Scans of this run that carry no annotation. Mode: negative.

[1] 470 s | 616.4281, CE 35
Mz <- c(78.9183, 375.2375, 462.2849, 480.2952, 554.3125, 570.3449)
intensity <- c(0.06, 0.13, 0.13, 1.00, 0.08, 0.64)

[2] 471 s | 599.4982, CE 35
Mz <- c(153.0217, 162.0657, 294.3399, 306.0749, 310.1837, 326.9323, 453.8957, 463.2725, 496.9092, 553.3209)
intensity <- c(0.19, 0.16, 0.16, 0.17, 0.16, 0.17, 0.17, 1.00, 0.18, 0.49)

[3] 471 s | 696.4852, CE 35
Mz <- c(100.9329, 115.9199, 158.9745)
intensity <- c(0.78, 0.66, 1.00)

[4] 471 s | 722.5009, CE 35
Mz <- c(96.0691, 100.9337, 115.9208, 158.9756, 264.1698, 269.7795, 304.8653, 383.4505, 384.1299, 632.2927)
intensity <- c(0.08, 0.82, 0.42, 1.00, 0.08, 0.08, 0.08, 0.08, 0.09, 0.09)

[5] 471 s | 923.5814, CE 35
Mz <- c(165.9076, 241.8496, 269.7600, 281.2459, 385.6746, 425.0260, 538.3177, 609.0552, 789.4935, 855.5933)
intensity <- c(0.32, 0.39, 0.39, 0.62, 0.36, 0.39, 0.37, 0.47, 0.36, 1.00)

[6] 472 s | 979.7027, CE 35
Mz <- c(112.9851, 126.1215, 166.9359, 250.1237, 250.2233, 647.6831, 917.6863)
intensity <- c(0.44, 0.51, 0.52, 0.71, 0.68, 0.72, 1.00)

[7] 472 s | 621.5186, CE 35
Mz <- c(86.9964, 91.0712, 109.0108, 190.9930, 293.7496, 410.2824, 523.8783)
intensity <- c(0.86, 0.72, 0.86, 0.79, 0.89, 0.98, 1.00)

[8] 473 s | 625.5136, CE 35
Mz <- c(220.1453, 221.1532, 236.1043, 293.1751, 315.0612, 445.2712, 447.1588, 464.5347, 507.5552, 579.2550)
intensity <- c(0.58, 0.65, 1.00, 0.73, 0.46, 0.42, 0.76, 0.44, 0.40, 0.60)

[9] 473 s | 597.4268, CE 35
Mz <- c(257.0556, 326.1341, 367.1057, 385.7710, 481.2615)
intensity <- c(0.68, 0.64, 0.74, 0.74, 1.00)

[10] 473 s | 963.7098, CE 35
Mz <- c(105.1458, 210.7887, 230.8364, 255.2312, 281.2474, 291.1949, 293.2108, 295.2252, 402.8813, 413.2993)
intensity <- c(0.08, 0.12, 0.13, 1.00, 0.17, 0.16, 0.62, 0.18, 0.13, 0.14)

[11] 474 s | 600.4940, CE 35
Mz <- c(92.9287, 105.1089, 464.2726, 480.2971, 520.9859, 527.4698, 554.3250, 554.3692)
intensity <- c(0.27, 0.28, 1.00, 0.28, 0.28, 0.35, 0.39, 0.95)

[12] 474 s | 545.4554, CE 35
Mz <- c(135.1068, 156.8620, 216.9651, 270.7234, 481.2987, 487.4139, 488.8302, 499.3086, 503.5212, 545.4553)
intensity <- c(0.03, 0.03, 0.03, 0.03, 0.14, 0.21, 0.03, 0.16, 0.03, 1.00)

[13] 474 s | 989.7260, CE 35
Mz <- c(281.2471, 285.3060, 291.1953, 293.2106, 295.2258, 309.2051, 362.9797, 616.7131, 716.0981, 943.5551)
intensity <- c(1.00, 0.06, 0.09, 0.54, 0.11, 0.10, 0.06, 0.06, 0.07, 0.07)

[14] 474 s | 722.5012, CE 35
Mz <- c(100.9337, 115.9208, 158.9757, 179.0579, 202.2205, 424.6958, 537.2407, 548.6562, 602.2548)
intensity <- c(0.73, 0.50, 1.00, 0.19, 0.20, 0.21, 0.19, 0.19, 0.21)

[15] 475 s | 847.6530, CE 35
Mz <- c(168.0421, 223.8879, 281.2468, 364.7158, 494.5081, 729.5200, 787.6306, 812.7119, 847.6631)
intensity <- c(0.09, 0.04, 0.04, 0.04, 0.05, 0.04, 1.00, 0.06, 0.13)

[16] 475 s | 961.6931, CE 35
Mz <- c(151.8351, 152.1640, 167.9687, 178.8703, 200.0031, 277.1791, 281.2472, 349.8419, 356.8699, 484.8902)
intensity <- c(0.45, 0.54, 0.48, 0.48, 0.59, 0.62, 1.00, 0.61, 0.64, 0.62)

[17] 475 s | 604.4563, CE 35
Mz <- c(107.9575, 356.2793)
intensity <- c(0.04, 1.00)

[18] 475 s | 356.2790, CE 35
Mz <- c(61.3415, 61.6584, 61.8208, 66.3340, 73.3030, 173.4016, 173.4114, 200.3345, 249.9315, 356.2789)
intensity <- c(0.13, 0.13, 0.12, 0.11, 0.12, 0.89, 0.79, 0.15, 0.12, 1.00)

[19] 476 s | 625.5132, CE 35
Mz <- c(87.0695, 120.9395, 221.1537, 236.1038, 293.1746, 579.2557, 617.7242)
intensity <- c(0.32, 0.33, 0.74, 1.00, 0.77, 0.53, 0.34)

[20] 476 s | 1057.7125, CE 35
Mz <- c(112.9850, 139.1167, 212.8515, 212.9260, 234.7388, 284.2856, 453.3249, 512.5841, 666.5346, 800.5543)
intensity <- c(1.00, 0.27, 0.22, 0.23, 0.25, 0.27, 0.28, 0.29, 0.25, 0.28)

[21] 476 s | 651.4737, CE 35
Mz <- c(112.9851, 174.9554, 291.2863, 309.8759, 310.9298, 594.4032)
intensity <- c(0.26, 1.00, 0.25, 0.26, 0.44, 0.33)

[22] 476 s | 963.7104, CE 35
Mz <- c(114.0139, 207.8703, 255.2315, 277.2155, 291.1954, 293.2108, 295.2257, 309.2051, 831.0066)
intensity <- c(0.07, 0.09, 1.00, 0.11, 0.19, 0.60, 0.21, 0.25, 0.12)

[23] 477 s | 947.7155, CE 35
Mz <- c(104.8564, 118.8613, 159.1072, 195.7772, 210.1888, 237.2155, 323.3533, 362.9083, 485.7513, 720.3820)
intensity <- c(0.47, 0.65, 0.68, 0.62, 0.67, 0.72, 0.72, 0.74, 0.76, 1.00)

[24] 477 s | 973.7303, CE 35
Mz <- c(97.8637, 128.8275, 204.7614, 213.2690, 219.1570, 331.2391, 361.3537, 664.0779, 795.5575)
intensity <- c(0.31, 0.53, 0.55, 0.57, 0.63, 0.71, 0.65, 0.78, 1.00)

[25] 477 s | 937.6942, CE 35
Mz <- c(103.1304, 112.1238, 128.9457, 178.8427, 219.9371, 488.2166, 529.2512, 652.0146, 891.6237)
intensity <- c(0.29, 0.31, 0.37, 0.52, 0.48, 0.60, 0.54, 0.55, 1.00)

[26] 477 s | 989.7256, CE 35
Mz <- c(277.2154, 281.2472, 291.1951, 293.2104, 295.2266, 309.2060, 351.6903, 444.4745, 495.7791, 844.2504)
intensity <- c(0.06, 1.00, 0.12, 0.53, 0.21, 0.17, 0.05, 0.06, 0.06, 0.07)

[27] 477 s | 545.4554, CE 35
Mz <- c(142.1474, 173.8176, 203.9710, 290.3592, 400.3115, 467.1398, 481.3003, 487.4149, 499.3084, 545.4557)
intensity <- c(0.12, 0.10, 0.10, 0.10, 0.10, 0.14, 0.30, 0.24, 0.61, 1.00)

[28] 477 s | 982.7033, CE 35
Mz <- c(183.8489, 185.1283, 335.8701, 443.8744, 574.3132, 979.2009)
intensity <- c(0.66, 0.72, 0.86, 0.86, 0.86, 1.00)

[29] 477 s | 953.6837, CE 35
Mz <- c(106.1011, 141.0568, 182.9750, 479.0156)
intensity <- c(0.64, 0.56, 0.66, 1.00)

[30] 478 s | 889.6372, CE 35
Mz <- c(199.2420, 210.1135, 248.7813, 314.8338, 430.4906, 573.0613, 636.1558, 700.4471, 707.9428, 787.3766)
intensity <- c(0.83, 0.73, 0.71, 0.72, 0.93, 0.87, 1.00, 0.93, 0.85, 0.89)

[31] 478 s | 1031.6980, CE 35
Mz <- c(112.9849, 502.5049, 503.2450, 531.4237, 590.8322, 609.6038, 647.1108, 885.9265, 896.4666, 1025.2590)
intensity <- c(1.00, 0.35, 0.44, 0.32, 0.30, 0.33, 0.36, 0.32, 0.34, 0.37)

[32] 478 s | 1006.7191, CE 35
Mz <- c(113.0354, 394.1565, 455.9861, 636.4894, 649.4393)
intensity <- c(0.56, 0.87, 0.86, 0.85, 1.00)

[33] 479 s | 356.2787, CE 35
Mz <- c(184.1277, 204.9606, 234.0234, 273.2135, 356.2790)
intensity <- c(0.22, 0.24, 0.21, 0.20, 1.00)

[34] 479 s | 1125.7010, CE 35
Mz <- c(112.9849, 170.0214, 231.9227, 306.8512, 341.1469, 364.9818, 401.7225, 533.7614, 979.3862, 1079.7231)
intensity <- c(1.00, 0.37, 0.38, 0.37, 0.37, 0.37, 0.41, 0.36, 0.40, 0.72)

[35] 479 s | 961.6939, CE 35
Mz <- c(106.8590, 133.9159, 135.1436, 162.8450, 165.9879, 178.9155, 205.1219, 227.8302, 400.2726, 789.6175)
intensity <- c(0.47, 0.56, 0.56, 0.62, 0.55, 0.66, 0.67, 0.69, 0.76, 1.00)

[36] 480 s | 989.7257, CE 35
Mz <- c(175.9232, 214.1677, 281.2470, 291.1950, 293.2106, 295.2262, 309.2058, 311.1398)
intensity <- c(0.05, 0.04, 1.00, 0.16, 0.56, 0.26, 0.11, 0.05)

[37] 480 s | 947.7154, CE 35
Mz <- c(116.8694, 138.8263, 198.2418, 255.2319, 296.9319, 357.3466, 482.3647, 501.5725, 505.9478, 876.6649)
intensity <- c(0.39, 0.45, 0.51, 1.00, 0.62, 0.54, 0.58, 0.58, 0.70, 0.66)

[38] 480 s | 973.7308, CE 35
Mz <- c(281.2475, 341.8102, 371.1192, 415.1777, 489.1973, 503.8975, 504.8474, 590.0904, 777.5443, 795.5615)
intensity <- c(0.43, 0.30, 0.30, 0.36, 0.33, 0.33, 0.33, 0.32, 0.49, 1.00)

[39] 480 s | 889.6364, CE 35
Mz <- c(101.9331, 103.0675, 123.9042, 144.1451, 260.9358, 298.1386, 425.3210, 575.1617, 682.5334)
intensity <- c(0.48, 0.46, 0.60, 0.78, 0.81, 0.87, 0.97, 1.00, 0.90)

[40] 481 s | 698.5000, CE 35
Mz <- c(100.9336, 158.9756, 184.0182, 203.9252, 241.7507, 279.1491, 385.3814, 396.2350, 677.0068)
intensity <- c(1.00, 0.89, 0.22, 0.20, 0.25, 0.18, 0.22, 0.23, 0.25)

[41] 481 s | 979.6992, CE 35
Mz <- c(136.0075, 245.2112, 248.7996, 281.2461, 295.0717, 327.7530, 372.9700, 557.3254, 663.7841, 909.6411)
intensity <- c(0.57, 0.56, 0.67, 1.00, 0.68, 0.58, 0.71, 0.81, 0.84, 0.69)

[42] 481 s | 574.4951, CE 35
Mz <- c(77.0217, 299.0926, 311.2517, 317.8930, 335.8450, 347.0381)
intensity <- c(0.79, 0.80, 0.88, 1.00, 0.79, 0.97)

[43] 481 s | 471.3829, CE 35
Mz <- c(139.0063, 181.9416, 250.0179, 380.9052, 424.0031, 471.3824)
intensity <- c(0.36, 0.07, 0.09, 0.09, 0.07, 1.00)

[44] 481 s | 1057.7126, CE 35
Mz <- c(112.9849, 154.9756, 185.9590, 247.9072, 281.8613, 353.7093, 541.0579, 640.5767, 750.9316, 976.9597)
intensity <- c(1.00, 0.17, 0.19, 0.20, 0.21, 0.23, 0.23, 0.33, 0.26, 0.27)

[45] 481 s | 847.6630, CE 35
Mz <- c(181.1224, 207.1015, 225.1120, 238.7397, 281.2469, 283.2629, 537.3814, 581.4030, 787.6313, 847.6616)
intensity <- c(0.35, 0.20, 0.27, 0.17, 0.57, 0.38, 0.17, 0.20, 0.49, 1.00)

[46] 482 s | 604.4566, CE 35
Mz <- c(111.8890, 112.9852, 167.8548, 232.9830, 247.1880, 252.8675, 278.7051, 327.2633, 356.2791, 525.7815)
intensity <- c(0.16, 0.23, 0.16, 0.17, 0.16, 0.16, 0.16, 0.17, 1.00, 0.19)

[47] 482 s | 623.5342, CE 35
Mz <- c(84.0084, 89.0453, 114.8375, 151.8716, 272.1065, 448.0419, 538.5175, 574.9357)
intensity <- c(0.96, 0.34, 0.34, 0.35, 0.40, 0.37, 1.00, 0.39)

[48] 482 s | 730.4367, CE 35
Mz <- c(375.2397, 376.2404, 462.2876, 463.2902, 552.3382, 553.3406, 555.3172, 594.3806, 595.3876, 685.4381)
intensity <- c(0.06, 0.06, 0.26, 0.52, 0.17, 0.51, 0.04, 0.07, 0.39, 1.00)

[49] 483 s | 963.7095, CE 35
Mz <- c(255.2315, 264.8047, 281.2474, 293.2104, 295.2259, 309.2066, 331.9263, 487.8799, 896.6531, 908.9697)
intensity <- c(1.00, 0.14, 0.30, 0.61, 0.31, 0.19, 0.17, 0.15, 0.16, 0.19)

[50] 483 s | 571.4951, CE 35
Mz <- c(102.1065, 122.8759, 224.0886, 350.8859, 393.2328, 525.3297, 528.6343)
intensity <- c(0.31, 0.37, 0.36, 0.35, 1.00, 0.98, 0.36)

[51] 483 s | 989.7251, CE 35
Mz <- c(277.2155, 281.2469, 291.1949, 293.2106, 295.2259, 309.2050, 339.0254, 864.7653, 911.6934, 925.6968)
intensity <- c(0.08, 1.00, 0.09, 0.51, 0.24, 0.17, 0.04, 0.05, 0.05, 0.07)

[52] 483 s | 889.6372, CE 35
Mz <- c(106.8467, 134.8485, 137.1008, 163.8345, 185.8728, 228.1201, 236.2858, 302.7090, 438.9652, 464.5261)
intensity <- c(0.59, 0.75, 0.67, 0.84, 0.70, 0.76, 0.75, 0.87, 0.84, 1.00)

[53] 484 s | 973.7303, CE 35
Mz <- c(185.2258, 281.2471, 293.2102, 295.2260, 324.4043, 333.7450, 621.4113, 629.4875, 795.5565, 821.2664)
intensity <- c(0.31, 0.57, 0.61, 0.73, 0.32, 0.34, 0.33, 0.35, 1.00, 0.41)

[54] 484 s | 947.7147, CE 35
Mz <- c(255.2316, 276.2470, 282.9214, 361.1515, 412.4355, 453.4429, 459.7779, 463.4265, 483.7457, 579.6890)
intensity <- c(1.00, 0.59, 0.64, 0.63, 0.60, 0.71, 0.70, 0.56, 0.57, 0.75)

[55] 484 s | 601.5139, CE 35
Mz <- c(144.9261, 152.9584, 193.0039, 203.0574, 328.1254)
intensity <- c(0.89, 1.00, 0.88, 0.96, 0.89)

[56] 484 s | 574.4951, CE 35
Mz <- c(87.0136, 102.9016, 120.8375, 131.8307, 154.1198, 340.3555, 366.0183, 376.3124, 465.0935, 493.5138)
intensity <- c(0.89, 0.79, 0.90, 0.84, 0.79, 0.94, 1.00, 0.85, 0.92, 0.90)

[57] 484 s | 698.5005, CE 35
Mz <- c(100.9337, 115.9208, 158.1875, 158.9757, 675.3735)
intensity <- c(0.80, 0.46, 0.04, 1.00, 0.04)

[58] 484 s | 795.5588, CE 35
Mz <- c(94.9969, 125.0961, 222.7664, 241.2168, 243.0914, 253.2160, 266.0096, 485.3456, 619.4201, 749.5909)
intensity <- c(0.10, 0.38, 0.16, 0.18, 0.18, 0.20, 0.16, 0.25, 0.21, 1.00)

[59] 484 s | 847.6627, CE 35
Mz <- c(123.9241, 155.8246, 165.8549, 181.1226, 249.7195, 281.2473, 368.1201, 694.4407, 801.6226, 847.6623)
intensity <- c(0.19, 0.18, 0.20, 0.29, 0.22, 1.00, 0.23, 0.26, 0.39, 0.73)

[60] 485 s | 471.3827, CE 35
Mz <- c(69.8831, 139.0062, 195.8479, 225.0915, 452.3333, 466.6753, 471.3820)
intensity <- c(0.11, 0.37, 0.10, 0.12, 0.14, 0.12, 1.00)

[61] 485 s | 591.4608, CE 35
Mz <- c(121.9556, 197.8347, 357.2800, 429.7703, 519.0362)
intensity <- c(0.96, 0.96, 1.00, 0.92, 0.94)

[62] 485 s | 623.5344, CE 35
Mz <- c(80.1028, 84.0086, 106.8944, 238.1297, 273.3427, 301.0116, 535.3404, 538.5187, 556.5228)
intensity <- c(0.32, 0.76, 0.42, 0.32, 0.35, 0.34, 0.40, 1.00, 0.39)

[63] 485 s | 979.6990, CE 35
Mz <- c(140.8313, 173.8912, 233.0050, 255.2323, 281.2479, 284.7259, 527.2065, 567.9400, 768.6636, 933.6733)
intensity <- c(0.37, 0.40, 0.45, 0.60, 0.60, 0.43, 0.47, 0.49, 0.71, 1.00)

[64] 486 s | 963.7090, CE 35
Mz <- c(106.9900, 138.9768, 203.2238, 255.2310, 290.0209, 293.2111, 295.2268, 306.2435, 541.2727, 919.8425)
intensity <- c(0.19, 0.19, 0.24, 1.00, 0.24, 0.43, 0.23, 0.22, 0.23, 0.26)

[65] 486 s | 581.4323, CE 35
Mz <- c(142.1017, 212.0602, 323.8339, 535.5189)
intensity <- c(0.24, 0.24, 0.25, 1.00)

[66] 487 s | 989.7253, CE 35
Mz <- c(274.1087, 279.2306, 281.2470, 291.1952, 293.2104, 295.2263, 309.2054, 388.3159, 404.8467, 667.1835)
intensity <- c(0.09, 0.12, 1.00, 0.12, 0.34, 0.21, 0.20, 0.09, 0.09, 0.10)

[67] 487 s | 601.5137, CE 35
Mz <- c(78.1770, 123.4347, 131.4156, 136.6351, 173.4024, 173.4119, 262.9228, 302.6222, 323.4777, 555.0812)
intensity <- c(0.14, 0.12, 0.12, 0.16, 1.00, 0.54, 0.12, 0.13, 0.13, 0.17)

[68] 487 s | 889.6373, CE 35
Mz <- c(100.9987, 114.8756, 137.8982, 139.9588, 142.8532, 203.0671, 211.7969, 324.7496)
intensity <- c(0.64, 0.62, 0.72, 0.66, 0.84, 1.00, 0.98, 0.90)

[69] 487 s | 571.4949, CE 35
Mz <- c(80.8967, 113.1326, 152.0445, 314.3280, 331.3449, 391.2341, 393.2323, 411.9305, 426.2315, 525.3287)
intensity <- c(0.43, 0.44, 0.39, 0.40, 0.46, 0.54, 1.00, 0.48, 0.44, 0.75)

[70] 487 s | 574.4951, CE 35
Mz <- c(90.8663, 95.0882, 144.9784, 205.8471, 213.1051, 286.8189, 423.8084)
intensity <- c(0.93, 0.90, 0.89, 0.95, 0.85, 0.90, 1.00)

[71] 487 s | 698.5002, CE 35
Mz <- c(84.9741, 100.9337, 115.9208, 122.8308, 158.9757, 211.9930, 286.3050, 293.8589, 571.2957, 677.1657)
intensity <- c(0.15, 0.96, 0.37, 0.16, 1.00, 0.18, 0.17, 0.15, 0.17, 0.14)

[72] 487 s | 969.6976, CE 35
Mz <- c(226.0857, 279.2318, 281.2481, 291.0858, 396.3204, 426.5169, 714.6299, 764.3775, 837.9459, 840.9764)
intensity <- c(0.52, 0.87, 1.00, 0.55, 0.50, 0.52, 0.55, 0.62, 0.51, 0.56)

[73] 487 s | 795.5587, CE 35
Mz <- c(111.0808, 173.0808, 229.1069, 247.1174, 255.2315, 281.2472, 405.1449, 485.3471, 511.3618, 749.5909)
intensity <- c(0.38, 0.13, 0.07, 0.09, 0.27, 0.30, 0.05, 0.22, 0.23, 1.00)

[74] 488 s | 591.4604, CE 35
Mz <- c(88.8953, 330.8939, 370.3835, 377.3222, 459.8746, 476.6739)
intensity <- c(0.91, 0.80, 1.00, 0.89, 0.82, 0.98)

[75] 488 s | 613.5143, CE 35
Mz <- c(91.7313, 101.6053, 103.5792, 105.3178, 123.3684, 173.4040, 189.8850, 195.7594, 222.7238, 502.0003)
intensity <- c(0.09, 0.09, 0.09, 0.10, 0.09, 1.00, 0.09, 0.09, 0.09, 0.11)

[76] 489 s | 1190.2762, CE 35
Mz <- c(122.8803, 146.9337, 153.8122, 190.1476, 342.2363, 368.2220, 374.8327, 401.9294, 757.2618, 1152.4362)
intensity <- c(0.63, 0.60, 0.68, 0.71, 0.71, 0.73, 1.00, 0.77, 0.85, 0.93)

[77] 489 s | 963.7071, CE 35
Mz <- c(110.9204, 122.8529, 140.0914, 163.8066, 188.2338, 248.7260, 255.2312, 258.9489, 293.2112, 836.6948)
intensity <- c(0.27, 0.48, 0.27, 0.32, 0.43, 0.36, 1.00, 0.40, 0.60, 0.43)

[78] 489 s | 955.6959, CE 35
Mz <- c(198.9870, 229.0688, 351.6940, 363.4157, 388.3766, 756.0778, 777.5425, 819.5851, 844.2975, 909.6451)
intensity <- c(0.14, 0.14, 0.15, 0.19, 0.15, 0.16, 0.34, 0.24, 0.16, 1.00)

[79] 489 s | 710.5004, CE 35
Mz <- c(91.9444, 100.9337, 112.9857, 115.9208, 119.8985, 146.0414, 158.9757, 210.8249, 487.7172, 697.2592)
intensity <- c(0.11, 0.87, 0.13, 0.35, 0.11, 0.09, 1.00, 0.10, 0.11, 0.12)

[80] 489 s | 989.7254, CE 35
Mz <- c(99.9367, 208.9074, 279.2312, 281.2468, 293.2110, 295.2263, 309.2056, 690.9005, 943.6894, 967.1727)
intensity <- c(0.09, 0.12, 0.33, 1.00, 0.36, 0.29, 0.14, 0.13, 0.58, 0.14)

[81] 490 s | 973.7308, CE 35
Mz <- c(281.2466, 293.2106, 295.2262, 329.1133, 371.7111, 385.1827, 430.1220, 447.0407, 777.5511, 795.5596)
intensity <- c(0.84, 0.58, 0.55, 0.24, 0.25, 0.24, 0.27, 0.25, 0.57, 1.00)

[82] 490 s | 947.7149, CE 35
Mz <- c(109.8494, 112.0967, 182.9540, 188.8393, 266.8517, 286.3035, 796.4561)
intensity <- c(0.52, 0.61, 0.75, 0.73, 0.95, 0.84, 1.00)

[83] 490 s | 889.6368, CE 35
Mz <- c(140.1583, 154.9086, 174.0496, 216.8623, 281.2466, 298.3523, 332.0574, 362.8071, 628.5054, 752.7163)
intensity <- c(0.63, 0.68, 0.75, 0.73, 1.00, 0.74, 0.82, 0.93, 0.91, 0.99)

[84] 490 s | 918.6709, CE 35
Mz <- c(250.8803, 272.1436, 568.7394, 621.5662, 664.2575, 668.2173, 695.8608, 754.8536, 898.6095, 899.5566)
intensity <- c(0.68, 0.71, 0.73, 0.77, 0.70, 0.82, 0.69, 1.00, 0.80, 0.81)

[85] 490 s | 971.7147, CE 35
Mz <- c(140.0878, 170.9586, 177.1121, 305.2188, 373.3596, 612.7184, 669.5780, 686.1167, 766.0956, 868.9581)
intensity <- c(0.55, 0.63, 0.58, 0.74, 0.70, 0.72, 0.80, 0.72, 1.00, 0.93)

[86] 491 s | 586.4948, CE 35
Mz <- c(98.8887, 136.8409, 150.0683, 276.7120, 373.0911, 389.1766, 396.8463, 419.8051, 561.6093)
intensity <- c(0.72, 0.69, 0.78, 0.73, 0.81, 0.84, 0.75, 0.75, 1.00)

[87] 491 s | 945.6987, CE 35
Mz <- c(97.9572, 135.9923, 191.0529, 796.7014)
intensity <- c(0.43, 0.69, 0.83, 1.00)

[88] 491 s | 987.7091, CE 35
Mz <- c(302.8030, 303.1528, 307.2786, 323.8814, 504.3121, 587.8368, 601.7161, 697.6837, 732.4888, 941.7764)
intensity <- c(0.65, 0.66, 0.65, 0.67, 0.72, 0.77, 0.72, 0.68, 0.69, 1.00)

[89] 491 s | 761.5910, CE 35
Mz <- c(97.0652, 171.0067, 281.2473, 379.1236, 382.9405, 497.3477, 583.3005, 695.4584, 726.9853, 761.5914)
intensity <- c(0.54, 0.24, 1.00, 0.29, 0.25, 0.83, 0.31, 0.27, 0.27, 0.70)

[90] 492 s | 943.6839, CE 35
Mz <- c(97.8859, 255.2311, 270.8065, 281.2472, 305.1725, 331.6763, 349.8914, 366.2727, 401.8026, 879.6649)
intensity <- c(0.18, 0.50, 0.34, 0.34, 0.37, 0.34, 0.32, 0.39, 0.35, 1.00)

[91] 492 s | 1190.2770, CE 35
Mz <- c(127.8752, 138.0799, 250.8474, 254.0302, 487.5443, 734.4509, 860.9703)
intensity <- c(0.56, 0.56, 0.83, 0.73, 0.93, 0.84, 1.00)

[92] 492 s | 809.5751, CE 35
Mz <- c(174.1232, 237.2407, 253.7552, 294.7186, 310.2160, 356.8532, 540.1498, 576.9973, 763.4215, 763.6105)
intensity <- c(0.33, 0.32, 0.33, 0.34, 0.39, 0.36, 0.43, 0.41, 0.67, 1.00)

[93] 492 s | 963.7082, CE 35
Mz <- c(124.9580, 144.9896, 166.8272, 168.0579, 174.8210, 266.7476, 281.2471, 293.2105, 421.8563, 917.6733)
intensity <- c(0.14, 0.16, 0.16, 0.15, 0.16, 0.18, 0.20, 0.29, 0.21, 1.00)

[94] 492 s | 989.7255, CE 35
Mz <- c(99.0121, 101.0043, 112.8704, 146.8595, 196.9840, 279.2314, 281.2474, 306.3419, 680.7488, 943.6863)
intensity <- c(0.10, 0.10, 0.13, 0.16, 0.17, 0.39, 0.71, 0.18, 0.19, 1.00)

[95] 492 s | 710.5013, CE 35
Mz <- c(100.9336, 115.9207, 116.0166, 158.9757, 201.9931, 241.9347, 349.1848, 473.3637, 552.2378, 639.6834)
intensity <- c(0.88, 0.52, 0.08, 1.00, 0.08, 0.07, 0.08, 0.09, 0.08, 0.09)

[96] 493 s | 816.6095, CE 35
Mz <- c(98.9917, 171.2188, 182.7866, 191.1928, 204.1252, 227.9465, 269.1754, 567.9686, 699.4885, 757.5867)
intensity <- c(0.46, 0.80, 0.77, 0.76, 0.68, 0.85, 1.00, 0.87, 1.00, 0.94)

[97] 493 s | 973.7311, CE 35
Mz <- c(281.2469, 293.2104, 295.2261, 300.2531, 304.6843, 506.1093, 777.5477, 794.5578, 795.5598, 890.6829)
intensity <- c(0.90, 0.36, 0.40, 0.20, 0.20, 0.21, 0.44, 0.24, 1.00, 0.26)

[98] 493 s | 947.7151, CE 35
Mz <- c(97.9553, 98.9796, 154.9041, 255.2311, 267.2934, 281.2471, 357.4191, 408.1260, 642.4370, 662.6227)
intensity <- c(0.51, 0.55, 0.81, 1.00, 0.78, 0.95, 0.87, 0.84, 0.93, 0.96)

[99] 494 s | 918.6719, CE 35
Mz <- c(122.9115, 135.8239, 146.8676, 231.2683, 232.0303, 260.7926, 495.4106, 577.4220, 612.8821, 860.9160)
intensity <- c(0.71, 0.56, 0.66, 0.73, 0.74, 0.76, 0.98, 1.00, 0.87, 0.98)

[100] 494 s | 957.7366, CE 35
Mz <- c(104.9294, 114.1067, 120.1023, 196.0262, 242.7572, 462.2931, 468.0555, 911.6450, 938.6177, 941.3759)
intensity <- c(0.43, 0.42, 0.59, 0.55, 0.62, 0.61, 0.66, 1.00, 0.75, 0.74)

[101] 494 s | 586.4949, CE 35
Mz <- c(93.0553, 122.8985, 125.9026, 436.7041, 452.2417, 480.2946, 540.3517)
intensity <- c(0.63, 0.76, 0.74, 0.69, 0.65, 0.90, 1.00)

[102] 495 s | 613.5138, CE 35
Mz <- c(122.1316, 198.2064, 467.7675, 497.2619, 571.7392, 602.8645)
intensity <- c(0.80, 0.86, 0.86, 1.00, 0.83, 0.87)

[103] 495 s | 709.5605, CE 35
Mz <- c(96.1197, 98.9880, 100.8833, 112.9857, 150.0253, 196.0269, 217.1702, 246.1018, 284.8729, 574.7670)
intensity <- c(0.32, 0.32, 0.32, 1.00, 0.36, 0.38, 0.34, 0.33, 0.34, 0.34)

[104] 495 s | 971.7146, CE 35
Mz <- c(106.9039, 113.1239, 153.8261, 190.7730, 217.9825, 281.2461, 336.9497, 492.8463, 637.2166, 680.5178)
intensity <- c(0.53, 0.53, 0.70, 0.74, 0.73, 1.00, 0.90, 0.75, 0.88, 0.97)

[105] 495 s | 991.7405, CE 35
Mz <- c(113.0623, 281.2474, 293.2109, 608.2787, 666.0184, 781.9899, 850.1678)
intensity <- c(0.13, 1.00, 0.30, 0.23, 0.20, 0.24, 0.24)

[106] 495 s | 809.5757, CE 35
Mz <- c(125.0963, 255.2305, 261.1329, 281.2469, 348.9511, 499.3601, 525.3766, 629.5203, 673.3602, 763.6086)
intensity <- c(0.53, 0.15, 0.16, 0.43, 0.13, 0.15, 0.32, 0.22, 0.15, 1.00)

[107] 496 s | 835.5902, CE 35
Mz <- c(140.1387, 147.1903, 151.1120, 171.1879, 225.2148, 272.1618, 699.5580, 773.5740, 789.6111, 806.2513)
intensity <- c(0.04, 0.05, 0.10, 0.05, 0.06, 0.06, 1.00, 0.06, 0.65, 0.06)

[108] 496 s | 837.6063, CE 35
Mz <- c(122.8542, 209.0868, 324.0910, 390.1837, 453.2137, 473.2392, 571.0330, 699.5602, 701.5613, 791.6115)
intensity <- c(0.18, 0.18, 0.21, 0.19, 0.18, 0.20, 0.18, 0.19, 1.00, 0.68)

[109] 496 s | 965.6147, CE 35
Mz <- c(112.9848, 255.2316, 342.9964, 396.3849, 457.4123, 457.4534, 740.3195, 769.6202, 786.9492, 896.5236)
intensity <- c(1.00, 0.30, 0.26, 0.24, 0.34, 0.28, 0.25, 0.76, 0.25, 0.24)

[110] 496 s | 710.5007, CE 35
Mz <- c(100.9337, 112.9859, 158.9754, 227.1857, 259.9084, 472.7415)
intensity <- c(0.91, 1.00, 0.67, 0.56, 0.59, 0.66)

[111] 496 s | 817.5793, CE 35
Mz <- c(111.0810, 143.0307, 185.1440, 215.0994, 255.2307, 281.2486, 457.7431, 507.3278, 664.2282, 817.5779)
intensity <- c(0.18, 0.11, 0.12, 0.14, 0.30, 0.26, 0.14, 0.16, 0.17, 1.00)

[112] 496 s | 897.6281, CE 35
Mz <- c(112.9850, 265.0696, 299.8288, 346.8608, 478.5617, 574.3306, 694.0479, 771.6252, 782.6999, 831.5912)
intensity <- c(0.64, 0.55, 0.61, 0.62, 0.55, 0.62, 0.60, 0.87, 0.56, 1.00)

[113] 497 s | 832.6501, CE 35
Mz <- c(112.9850, 125.0966, 168.0423, 255.2316, 281.2469, 283.2627, 771.6247, 772.5833, 772.6404, 786.4440)
intensity <- c(0.08, 0.08, 0.15, 0.14, 1.00, 0.35, 0.14, 0.89, 0.29, 0.28)

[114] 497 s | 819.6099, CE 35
Mz <- c(168.0419, 302.8710, 307.2766, 402.8305, 634.8075, 760.5486, 769.6196)
intensity <- c(0.17, 0.05, 0.06, 0.06, 0.07, 0.07, 1.00)

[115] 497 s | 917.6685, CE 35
Mz <- c(113.0746, 117.9794, 140.9176, 141.1124, 148.0336, 190.0371, 229.8939, 295.0144, 830.0090, 888.1399)
intensity <- c(0.69, 0.64, 0.83, 0.85, 0.76, 0.85, 0.77, 0.87, 1.00, 0.91)

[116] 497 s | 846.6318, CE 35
Mz <- c(127.9404, 140.0343, 141.8714, 142.9016, 428.6660, 522.2553, 547.1091, 598.2090, 701.7328, 716.1755)
intensity <- c(0.55, 0.70, 0.73, 0.62, 1.00, 0.92, 0.98, 0.91, 0.95, 0.94)

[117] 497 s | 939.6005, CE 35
Mz <- c(112.9848, 126.9675, 180.9712, 191.9550, 220.0431, 506.8074, 736.2992, 743.6036, 761.4204, 782.2310)
intensity <- c(1.00, 0.27, 0.30, 0.33, 0.28, 0.32, 0.34, 0.81, 0.73, 0.36)

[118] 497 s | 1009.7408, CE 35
Mz <- c(119.1180, 147.1784, 159.9951, 211.7907, 330.3393, 426.3696, 493.4157, 627.7352, 932.5510, 981.8438)
intensity <- c(0.50, 0.66, 0.60, 0.68, 0.72, 0.65, 0.79, 0.89, 1.00, 0.82)

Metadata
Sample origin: Homo sapiens
Acquired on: Obitrap ID-X Tribrid
Sample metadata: time: 2-10 days (fresh, pre-placement); material: tibial bone; clinical group: deceased body donor; decomposition stage: Fresh; method: HILIC, negative ESI, metabolomics
Title: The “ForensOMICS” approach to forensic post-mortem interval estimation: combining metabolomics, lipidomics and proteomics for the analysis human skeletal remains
